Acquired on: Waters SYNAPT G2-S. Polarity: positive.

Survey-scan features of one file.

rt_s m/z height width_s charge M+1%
26 296.065 1.4e4 10 - -
26 844.435 1.4e4 7 - -
26 566.670 1.3e4 7 - -
26 804.485 1.2e4 5 - -
26 650.563 1.2e4 9 - -
26 626.625 1.1e4 7 - -
26 392.795 1.1e4 7 - -
26 588.608 1.1e4 11 - -
26 474.689 1.0e4 13 - -
26 508.712 1.0e4 7 - -
26 624.628 9.9e3 7 - -
26 324.808 9.8e3 7 - -
26 444.719 9.3e3 7 - -
26 682.586 9.0e3 6 - -
26 390.798 8.8e3 7 - -
26 816.493 8.5e3 5 - -
26 90.977 8.5e3 6 - -
26 450.753 8.4e3 7 - -
26 218.920 8.3e3 7 - -
26 848.431 8.1e3 7 - -
26 274.791 7.4e3 6 - -
26 232.897 6.7e3 6 - -
26 570.666 6.6e3 5 - -
26 494.675 6.1e3 5 - -
27 572.635 3.1e4 20 - -
27 458.716 3.0e4 28 - -
27 516.674 2.6e4 23 - -
27 176.066 2.5e4 10 - -
27 360.787 1.9e4 24 - -
27 746.512 1.8e4 10 - -
27 866.423 1.7e4 9 - -
27 706.518 1.4e4 32 - -
27 708.521 1.3e4 9 - -
27 538.657 1.3e4 9 - -
27 530.649 1.3e4 34 - -
27 476.704 1.2e4 12 - -
27 752.502 1.2e4 11 - -
27 922.392 1.2e4 11 - -
27 646.567 1.1e4 10 - -
27 136.048 1.0e4 11 - -
27 594.616 1.0e4 7 - -
27 470.695 9.3e3 9 - -
27 207.014 8.2e3 7 - -
27 622.631 6.0e3 4 - -
27 884.388 5.8e3 5 - -
27 394.791 5.4e3 5 - -
27 221.019 5.4e3 5 - -
28 244.870 6.9e4 37 - -
28 302.829 5.9e4 34 - -
28 186.912 5.5e4 51 - -
28 456.719 4.7e4 26 - -
28 398.760 4.4e4 30 - -
28 396.763 3.3e4 30 - -
28 222.888 3.3e4 40 - -
28 280.847 3.3e4 39 - -
28 454.722 2.9e4 28 - -
28 338.805 2.2e4 31 - -
28 340.802 2.2e4 41 - -
28 478.701 2.0e4 12 - -
28 271.964 1.9e4 24 - -
28 362.784 1.7e4 24 - -
28 512.680 1.7e4 20 - -
28 576.630 1.7e4 24 - -
28 716.573 1.7e4 34 - -
28 714.576 1.6e4 9 - -
28 472.690 1.5e4 56 - -
28 210.050 1.5e4 9 - -
28 164.029 1.3e4 11 - -
28 480.699 1.2e4 10 - -
28 420.742 1.2e4 10 - -
28 518.671 1.2e4 11 - -
28 224.886 1.1e4 37 - -
28 694.542 1.1e4 9 - -
28 532.647 1.0e4 14 - -
28 264.081 1.0e4 9 - -
28 460.713 9.7e3 9 - -
28 418.745 9.4e3 9 - -
28 712.579 8.0e3 7 - -
28 320.799 7.0e3 7 - -
28 364.782 5.7e3 7 - -
28 169.986 5.5e3 6 - -
29 203.052 3.1e5 20 1 7
29 162.112 1.7e5 17 1 8
29 204.123 8.4e4 17 1 11
29 191.040 6.6e4 29 - -
29 304.826 4.1e4 40 - -
29 214.006 2.7e4 31 - -
29 206.055 2.3e4 21 - -
29 246.868 2.2e4 50 - -
29 146.165 2.2e4 50 - -
29 400.758 2.1e4 30 - -
29 159.028 1.7e4 16 - -
29 864.424 1.6e4 10 - -
29 414.732 1.5e4 63 - -
29 628.597 1.3e4 9 - -
29 718.569 1.2e4 15 - -
29 412.735 1.1e4 67 - -
29 636.585 9.3e3 9 - -
29 762.486 9.0e3 10 - -
29 260.845 8.6e3 10 - -
29 292.072 8.3e3 10 - -
29 660.613 7.5e3 10 - -
29 342.799 7.3e3 9 - -
31 129.139 1.4e5 52 1 8
31 180.904 6.9e4 62 - -
31 132.077 6.8e4 53 - -
31 112.112 6.6e4 47 - -
31 242.100 5.5e4 19 - -
31 307.043 4.9e4 20 - -
31 422.787 3.8e4 59 - -
31 480.746 2.7e4 62 - -
31 482.743 2.6e4 55 - -
31 175.119 2.5e4 34 - -
31 424.784 2.5e4 65 - -
31 598.659 2.3e4 42 - -
31 540.701 2.3e4 50 - -
31 218.138 2.2e4 17 - -
31 374.036 2.2e4 30 - -
31 656.617 2.1e4 33 - -
31 538.704 1.7e4 54 - -
31 600.657 1.6e4 52 - -
31 658.615 1.6e4 40 - -
31 232.154 1.6e4 14 - -
31 948.405 1.6e4 24 - -
31 352.054 1.5e4 22 - -
31 192.024 1.4e4 31 - -
31 245.087 1.4e4 8 - -
31 400.114 1.3e4 10 - -
31 157.035 1.3e4 7 - -
31 890.447 1.2e4 12 - -
31 542.699 1.2e4 59 - -
31 268.104 1.0e4 10 - -
31 175.045 9.8e3 8 - -
31 730.551 9.3e3 8 - -
31 416.731 7.7e3 10 - -
32 184.073 6.9e4 41 - -
32 330.072 5.0e4 17 - -
32 258.110 3.0e4 17 - -
32 130.050 2.4e4 31 - -
32 798.558 1.6e4 10 - -
32 842.444 1.5e4 12 - -
32 120.081 1.4e4 19 - -
32 596.662 1.4e4 53 - -
32 835.415 1.2e4 12 - -
32 713.073 1.2e4 10 - -
32 506.769 1.2e4 56 - -
32 90.055 1.0e4 50 - -
32 564.727 1.0e4 60 - -
32 484.740 9.6e3 9 - -
32 624.684 9.6e3 55 - -
33 828.087 4.7e4 21 3 86
33 173.012 2.4e4 17 - -
33 835.074 2.0e4 10 - -
33 710.507 1.8e4 23 - -
33 779.427 1.5e4 12 - -
33 791.909 1.5e4 20 3 139
33 993.505 1.4e4 21 - -
33 399.143 1.3e4 26 - -
33 858.516 1.2e4 9 - -
33 904.579 1.1e4 6 - -
33 845.962 1.1e4 10 - -
33 654.621 1.1e4 39 - -
33 993.904 1.0e4 9 - -
33 300.859 9.6e3 11 - -
34 710.076 4.6e4 16 - -
34 709.790 3.6e4 19 - -
34 834.993 2.0e4 7 - -
34 709.646 1.7e4 15 - -
34 774.529 1.7e4 28 - -
34 621.317 1.6e4 13 - -
34 831.750 1.6e4 19 3 114
34 679.209 1.5e4 14 - -
34 775.497 1.5e4 12 - -
34 823.593 1.5e4 7 - -
34 838.455 1.5e4 13 - -
34 775.423 1.3e4 22 - -
34 621.192 1.2e4 24 - -
34 848.462 1.2e4 14 - -
34 714.642 1.2e4 11 - -
34 779.790 1.1e4 23 - -
34 713.217 1.1e4 9 - -
34 902.443 1.0e4 6 - -
34 824.581 1.0e4 10 - -
35 709.933 4.8e4 19 - -
35 827.919 3.5e4 17 3 127
35 710.219 3.4e4 22 - -
35 792.075 1.8e4 18 3 94
35 860.428 1.7e4 9 - -
35 769.148 1.6e4 5 - -
35 776.990 1.6e4 12 - -
35 679.064 1.5e4 16 - -
35 857.366 1.5e4 7 - -
35 836.687 1.5e4 6 - -
35 950.402 1.3e4 36 - -
35 800.553 1.3e4 21 - -
35 823.760 1.3e4 8 - -
35 779.698 1.3e4 8 - -
35 857.567 1.3e4 9 - -
35 906.414 1.2e4 10 - -
35 679.352 1.2e4 16 - -
